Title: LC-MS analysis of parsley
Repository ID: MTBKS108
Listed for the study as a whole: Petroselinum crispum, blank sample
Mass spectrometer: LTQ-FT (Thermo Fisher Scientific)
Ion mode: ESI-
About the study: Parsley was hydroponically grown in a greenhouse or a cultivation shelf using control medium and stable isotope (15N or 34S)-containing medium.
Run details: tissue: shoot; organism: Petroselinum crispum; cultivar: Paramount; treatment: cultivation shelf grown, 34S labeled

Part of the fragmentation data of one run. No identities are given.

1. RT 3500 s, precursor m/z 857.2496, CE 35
mass/charge,abundance
813.3038,100
812.1609,16

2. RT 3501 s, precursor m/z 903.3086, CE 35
mass/charge,abundance
859.3986,8
858.4285,2
809.4841,3
769.2929,23
757.3380,100
739.4938,4
427.1193,2
415.2219,10
397.2869,3
389.3675,2
367.1319,6
325.1638,4
265.0926,3

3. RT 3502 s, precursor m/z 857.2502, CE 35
mass/charge,abundance
839.4324,2
838.6009,3
834.6049,3
821.1983,3
818.8088,2
813.4689,100
812.7756,40
771.2696,3
686.4944,3

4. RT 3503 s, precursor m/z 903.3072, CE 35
mass/charge,abundance
859.4835,10
809.3140,3
777.4105,2
769.2986,31
757.3364,100
739.3852,5
727.3694,2
681.3937,4
623.2526,2
427.2146,4
415.2805,15
367.2743,7
325.1569,2

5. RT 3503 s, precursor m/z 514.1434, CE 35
mass/charge,abundance
491.8491,29
476.1650,4
470.0901,62
468.8564,5
410.4206,11
408.9659,2
368.1802,31
367.2739,32
350.2431,100
349.1367,57
303.1876,2
292.1707,4
291.1559,4
290.3101,6
246.1634,3
242.0930,4
211.1759,2
164.0683,20
162.8947,74
158.9802,2

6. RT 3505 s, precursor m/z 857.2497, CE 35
mass/charge,abundance
814.2864,34
813.2962,100
587.4291,3

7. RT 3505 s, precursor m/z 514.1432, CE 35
mass/charge,abundance
497.4612,2
496.3361,6
495.4875,4
491.8912,8
485.9703,3
471.2534,6
470.3757,94
469.6818,19
458.8591,4
454.4095,2
453.3135,3
410.3036,6
406.2475,3
384.0620,2
368.2438,35
367.1140,13
350.2028,100
349.1677,77
333.7913,3
307.8403,3
184.8002,4
164.0754,31
163.0383,66

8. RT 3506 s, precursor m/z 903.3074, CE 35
mass/charge,abundance
859.3680,14
809.2964,3
777.3737,2
769.1850,37
757.3881,100
739.2791,3
727.2953,14
433.2143,2
427.0968,4
415.2000,9
397.1607,2
389.3311,2
367.1856,6
325.1161,5
265.1190,3

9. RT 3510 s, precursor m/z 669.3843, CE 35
mass/charge,abundance
651.4935,3
507.3662,100
505.4473,3
489.4868,3
461.4458,16

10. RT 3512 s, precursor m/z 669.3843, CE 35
mass/charge,abundance
651.4252,3
507.3918,100
505.3878,2
461.4531,14

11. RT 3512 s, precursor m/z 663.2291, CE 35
mass/charge,abundance
645.3279,9
644.4330,10
631.3289,48
630.3009,100
619.4590,15
613.3307,7
612.3587,9
603.2023,3
602.1705,8
586.4614,3
570.3466,2
569.1902,3
506.3621,5
505.3181,3
504.1968,2

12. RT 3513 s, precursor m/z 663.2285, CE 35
mass/charge,abundance
645.3967,11
644.3443,12
631.3773,69
630.3965,100
629.7687,11
619.3758,39
617.3661,3
613.3517,8
612.2226,13
603.2666,6
602.1247,6
601.3859,7
587.3735,3
586.3481,4
571.3751,4
570.2061,3
506.2178,3
505.3436,8

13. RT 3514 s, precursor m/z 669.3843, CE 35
mass/charge,abundance
651.3771,3
609.0901,2
567.1662,2
507.4371,100
506.4410,7
505.4070,2
489.4641,3
463.4539,2
461.4478,15

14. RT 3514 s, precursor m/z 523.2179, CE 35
mass/charge,abundance
505.5780,10
504.6118,2
493.0005,2
479.2711,5
461.4662,2
422.3996,3
403.2440,3
345.3658,4
326.2491,100
325.2841,43
307.2930,3
294.2056,27
293.3019,18

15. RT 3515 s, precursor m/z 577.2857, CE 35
mass/charge,abundance
559.4953,25
555.1751,7
550.3758,4
547.4679,18
541.2885,5
539.5967,13
533.6506,11
533.0506,17
531.3652,67
530.5144,5
529.1830,3
517.5646,5
493.5057,4
481.3266,7
479.2476,16
391.2628,7
373.1599,6
337.0822,4
319.3469,8
277.2032,6
269.0505,100
190.9284,2
183.0925,5

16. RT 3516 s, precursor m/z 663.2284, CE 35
mass/charge,abundance
645.4507,8
644.4274,9
643.2790,2
631.3715,41
630.3199,100
619.3937,53
617.2705,3
613.3726,6
612.4371,15
603.2547,4
602.3220,6
601.4250,2
586.2814,3
547.1816,7
506.1664,3
505.2789,7

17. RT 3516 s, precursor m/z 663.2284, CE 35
mass/charge,abundance
646.2644,15
645.1699,2
632.5067,27
631.3851,7
628.4135,3
620.3051,100
618.5726,3
614.4908,3
604.2200,3
578.4395,2
574.4032,3
572.4740,3
570.5283,2
559.4802,3
548.2677,4
520.1262,20
507.4708,2
501.9907,5
485.2400,3
463.2753,3
452.2747,3
271.9536,5

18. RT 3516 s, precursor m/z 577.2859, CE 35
mass/charge,abundance
566.5573,4
561.0991,5
559.3825,50
549.4141,12
547.3895,5
545.2122,7
541.2881,8
536.5835,8
533.3624,6
531.3033,100
521.3809,3
517.3140,7
515.2374,6
505.4922,6
503.8065,4
495.8130,4
491.3157,8
489.3920,2
481.2361,9
463.4885,7
460.3177,2
459.4073,5
436.3660,2
429.1928,15
417.3529,14
415.2110,3
412.8481,9
374.3076,6
359.3875,7
345.1320,4
301.1971,3
282.2964,3
269.1091,54
243.1055,3
239.0253,3
173.1771,3

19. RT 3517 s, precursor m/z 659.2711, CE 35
mass/charge,abundance
639.3347,3
627.2740,100
583.3709,39

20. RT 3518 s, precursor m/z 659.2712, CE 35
mass/charge,abundance
627.2469,100
583.3483,42
541.3337,2

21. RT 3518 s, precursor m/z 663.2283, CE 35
mass/charge,abundance
655.4336,4
646.2836,20
645.5253,6
632.3376,33
631.3941,18
630.3451,2
628.6904,6
627.9597,9
620.4117,100
618.0834,19
616.9249,3
614.2941,9
613.5092,3
610.4988,2
603.5889,5
602.9055,4
601.3335,7
592.4422,5
586.8420,2
586.0464,3
584.4217,2
566.3528,6
564.4504,4
548.2481,2
520.8369,5
520.0889,20
501.1999,4
486.4940,3
475.0931,4
457.0984,3
456.2050,8
453.3598,2
385.4753,3
374.2640,2
272.1188,3
253.1264,4

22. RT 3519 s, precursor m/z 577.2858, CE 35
mass/charge,abundance
549.0974,2
535.4583,6
533.4307,5
531.3546,100
520.7525,5
519.1483,10
506.5007,7
502.4781,5
498.3004,16
491.5604,10
490.9417,14
481.4611,7
475.1338,16
445.2153,3
434.8983,3
429.3188,8
413.4211,5
410.6665,13
387.2371,5
373.0651,3
337.9778,4
327.1149,20
325.7681,6
301.2187,31
282.2910,2
269.1090,18
235.1770,2
193.0487,6
175.0724,3

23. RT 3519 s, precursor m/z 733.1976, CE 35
mass/charge,abundance
716.3742,10
715.6562,40
714.6863,24
703.7153,6
701.5187,16
697.5063,12
689.2424,100
687.4299,16
686.6330,23
673.0638,4
671.2339,18
659.0870,8
653.4944,10
647.2733,57
645.4682,7
643.3986,7
611.3332,5
608.2950,6
601.9557,3
589.0552,4
588.3629,3
587.4803,5
586.5580,3
579.3629,12
571.2581,10
568.5026,4
563.3691,40
557.4420,6
529.4831,5
487.2496,4
442.8184,7
431.2643,4
429.1038,8
409.3887,3
405.9917,5
323.2747,3

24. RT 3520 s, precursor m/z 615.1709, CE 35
mass/charge,abundance
598.3584,2
555.1538,3
554.1888,8
515.2272,5
514.1762,14
513.2390,4
510.2745,2
473.2919,21
472.2076,100
471.2446,35
470.2459,18
469.3539,6
452.1658,6
429.3397,3
428.2465,12
427.2905,5
350.1924,3
349.1050,3
326.1569,4
325.1086,4
308.1919,6
307.2444,6

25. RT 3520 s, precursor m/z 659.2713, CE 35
mass/charge,abundance
627.2774,100
583.3754,42

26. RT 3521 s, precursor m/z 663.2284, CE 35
mass/charge,abundance
648.3220,3
646.3040,18
642.4262,5
632.5128,12
631.1939,14
628.0804,3
620.4075,100
619.7192,13
618.2895,4
614.2995,4
612.7870,3
611.5442,5
604.2943,2
601.3588,4
588.3180,6
578.1508,4
574.4513,3
569.9899,3
558.6065,6
546.7891,4
544.5751,3
520.1488,33
454.8647,2
427.0588,3
391.2932,2
376.3324,2
272.0359,6

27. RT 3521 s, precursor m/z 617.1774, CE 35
mass/charge,abundance
572.3281,2
554.1744,10
515.2647,3
514.2722,15
513.2587,4
510.3019,3
473.2950,19
472.2154,100
471.2527,32
470.2398,19
469.2540,6
452.2634,5
451.2089,2
429.2400,3
428.2681,14
427.2830,6
350.1982,3
326.1957,3
325.1132,3
308.1490,5
307.1513,6

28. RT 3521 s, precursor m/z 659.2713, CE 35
mass/charge,abundance
628.3365,100
627.3732,18
584.4445,42
583.3216,6
542.3171,3

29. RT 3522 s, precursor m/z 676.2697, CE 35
mass/charge,abundance
658.6094,2
657.8289,5
644.4753,18
643.4367,13
640.4366,7
632.4514,8
626.3246,6
625.5436,8
616.3807,16
614.2680,3
612.9247,3
602.4980,2
599.4267,5
588.3730,3
575.4537,3
572.1490,2
547.1771,5
525.2525,6
524.1342,4
439.2883,4
405.1284,3
403.3215,49
339.1957,2
336.2415,27
335.1320,61
318.2072,4
317.2856,11
308.1224,8
274.2869,4
273.2557,7
272.1592,100
255.0684,3
254.1463,14
229.1860,2
214.2369,3
210.1164,2

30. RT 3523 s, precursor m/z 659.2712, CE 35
mass/charge,abundance
628.4066,100
627.4492,24
584.3666,48
583.4028,10
542.3444,2
